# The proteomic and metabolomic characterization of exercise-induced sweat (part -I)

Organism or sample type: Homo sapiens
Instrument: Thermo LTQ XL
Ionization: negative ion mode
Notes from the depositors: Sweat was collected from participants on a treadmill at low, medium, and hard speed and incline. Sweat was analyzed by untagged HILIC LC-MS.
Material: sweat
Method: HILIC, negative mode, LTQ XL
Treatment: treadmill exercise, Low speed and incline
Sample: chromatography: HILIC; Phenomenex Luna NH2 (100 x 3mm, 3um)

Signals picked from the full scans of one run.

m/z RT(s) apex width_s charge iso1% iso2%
186.816 1186 3.4e4 2 - - -
257.070 1189 4.0e4 23 - - -
128.960 1194 3.9e4 24 - - -
129.057 1199 2.3e4 1 - - -
186.825 1202 3.2e4 2 - - -
129.056 1203 2.1e4 2 - - -
257.071 1203 3.5e4 8 - - -
186.796 1204 2.5e4 2 - - -
186.782 1209 2.4e4 1 - - -
100.961 1210 4.6e4 11 - - -
186.803 1213 3.0e4 4 - - -
135.031 1213 2.3e4 3 - - -
257.070 1214 3.7e4 7 - - -
128.960 1216 3.1e4 4 - - -
257.071 1218 3.8e4 6 - - -
186.796 1219 2.3e4 1 - - -
100.961 1225 3.7e4 13 - - -
128.960 1227 3.9e4 12 - - -
257.070 1229 4.5e4 10 - - -
100.961 1234 3.9e4 8 - - -
257.070 1236 4.3e4 2 - - -
186.786 1236 2.0e4 2 - - -
128.960 1238 3.7e4 19 - - -
186.810 1240 2.7e4 3 - - -
100.961 1242 4.6e4 16 - - -
137.010 1243 2.0e4 2 - - -
257.070 1244 4.1e4 18 - - -
186.797 1250 3.0e4 1 - - -
100.961 1255 3.4e4 11 - - -
193.054 1265 2.4e4 2 - - -
186.801 1266 2.8e4 1 - - -
186.814 1271 3.2e4 2 - - -
186.810 1279 3.1e4 4 - - -
186.800 1283 3.7e4 2 - - -
128.960 1286 4.1e4 36 - - -
